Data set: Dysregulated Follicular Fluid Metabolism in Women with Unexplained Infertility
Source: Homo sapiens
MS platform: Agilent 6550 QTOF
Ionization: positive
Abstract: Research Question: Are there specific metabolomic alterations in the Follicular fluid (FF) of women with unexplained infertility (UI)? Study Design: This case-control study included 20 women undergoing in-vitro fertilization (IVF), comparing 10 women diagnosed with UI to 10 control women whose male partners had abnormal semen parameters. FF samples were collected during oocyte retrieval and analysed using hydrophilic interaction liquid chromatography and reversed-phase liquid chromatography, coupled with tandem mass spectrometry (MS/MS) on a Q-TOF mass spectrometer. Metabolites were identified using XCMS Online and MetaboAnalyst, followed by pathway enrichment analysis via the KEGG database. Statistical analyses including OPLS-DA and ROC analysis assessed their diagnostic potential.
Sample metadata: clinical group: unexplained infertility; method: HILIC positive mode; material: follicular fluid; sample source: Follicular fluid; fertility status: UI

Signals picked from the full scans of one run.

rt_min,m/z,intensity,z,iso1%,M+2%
8.69,446.2426,2.3e3,-,-,-
8.69,331.0927,2.0e3,-,-,-
8.69,567.3159,1.8e3,-,-,-
8.69,521.3089,1.8e3,-,-,-
8.76,495.2628,3.7e3,-,-,-
8.76,114.0901,3.4e3,-,-,-
8.76,520.3212,3.0e3,-,-,-
8.81,201.0994,4.3e3,-,-,-
8.81,304.0797,3.1e3,-,-,-
8.81,420.1930,2.2e3,-,-,-
8.81,349.2117,2.1e3,-,-,-
8.90,469.1306,8.9e3,-,-,-
8.90,339.1577,3.1e3,-,-,-
8.90,195.1210,2.5e3,-,-,-
8.90,481.2629,2.1e3,-,-,-
8.95,355.0148,3.2e3,-,-,-
8.95,239.1468,2.9e3,-,-,-
8.95,651.3794,2.3e3,-,-,-
9.02,352.1384,3.6e3,-,-,-
9.02,253.1607,2.8e3,-,-,-
9.02,236.1467,2.6e3,-,-,-
9.02,515.4081,2.4e3,-,-,-
9.02,468.1334,2.3e3,-,-,-
9.07,339.0322,4.2e3,-,-,-
9.07,256.1213,3.2e3,-,-,-
9.07,264.1009,3.1e3,-,-,-
9.07,549.2928,2.3e3,-,-,-
9.07,330.3336,2.2e3,-,-,-
9.07,323.1250,2.1e3,-,-,-
9.15,265.0012,4.1e3,-,-,-
9.15,277.1085,3.8e3,-,-,-
9.15,318.1889,3.4e3,-,-,-
9.15,520.3266,2.8e3,-,-,-
9.15,526.3205,2.6e3,-,-,-
9.15,303.1348,2.1e3,-,-,-
9.15,624.3336,1.9e3,-,-,-
9.20,391.2807,5.1e3,-,-,-
9.20,759.6297,4.7e3,1,53,-
9.20,495.1454,4.6e3,-,-,-
9.20,731.5992,4.2e3,-,-,-
9.20,462.1041,3.7e3,-,-,-
9.20,223.9745,3.5e3,-,-,-
9.20,284.9926,3.1e3,-,-,-
9.20,801.6763,2.8e3,-,-,-
9.20,327.2495,2.1e3,-,-,-
9.27,787.6612,1.1e4,1,45,-
9.27,471.0884,9.4e3,1,24,-
9.27,463.1007,9.2e3,-,-,-
9.27,674.1738,5.7e3,-,-,-
9.27,572.3224,5.4e3,-,-,-
9.27,811.6611,5.3e3,1,47,-
9.27,785.6455,5.3e3,1,48,-
9.27,241.0288,5.3e3,-,-,-
9.27,419.3117,3.4e3,-,-,-
9.27,516.4179,2.8e3,-,-,-
9.27,172.1060,2.6e3,-,-,-
9.34,543.3476,9.4e3,-,-,-
9.34,266.1038,8.4e3,-,-,-
9.34,596.3941,4.6e3,-,-,-
9.34,355.2804,2.8e3,-,-,-
9.39,354.2663,5.0e3,-,-,-
9.46,164.9283,6.9e3,-,-,-
9.52,259.1085,3.4e3,-,-,-
9.64,560.1859,5.2e3,-,-,-
9.64,230.1037,3.8e3,-,-,-
9.64,142.9463,2.2e3,-,-,-
9.64,163.0757,2.0e3,-,-,-
9.69,141.0351,1.1e4,-,-,-
9.69,104.0154,1.0e4,-,-,-
9.69,217.0875,9.4e3,-,-,-
9.69,239.2348,8.0e3,-,-,-
9.69,145.0303,6.1e3,-,-,-
9.69,219.1021,5.5e3,-,-,-
9.69,308.0888,3.5e3,-,-,-
9.69,187.0768,3.5e3,-,-,-
9.69,175.0772,2.9e3,-,-,-
9.69,165.0564,2.5e3,-,-,-
9.69,106.9781,2.1e3,-,-,-
9.69,194.0830,1.8e3,-,-,-
9.69,257.2454,1.6e3,-,-,-
9.75,237.0226,1.1e4,1,17,-
9.75,348.3077,1.1e4,1,26,-
9.75,104.9989,1.1e4,-,-,-
9.75,134.0260,9.6e3,-,-,-
9.75,129.0354,7.8e3,-,-,-
9.75,359.0063,5.4e3,-,-,-
9.75,313.0356,5.2e3,-,-,-
9.75,267.2657,4.6e3,-,-,-
9.75,340.9955,4.5e3,-,-,-
9.75,193.0511,4.4e3,-,-,-
9.75,123.0092,3.7e3,-,-,-
9.75,156.9602,3.6e3,-,-,-
9.75,120.9938,3.4e3,-,-,-
9.75,220.0800,3.3e3,-,-,-
9.75,215.0017,3.2e3,-,-,-
9.75,144.0467,3.0e3,-,-,-
9.75,167.0353,2.8e3,-,-,-
9.75,233.1180,2.6e3,-,-,-
9.75,365.1028,2.5e3,-,-,-
9.75,412.0531,2.5e3,-,-,-
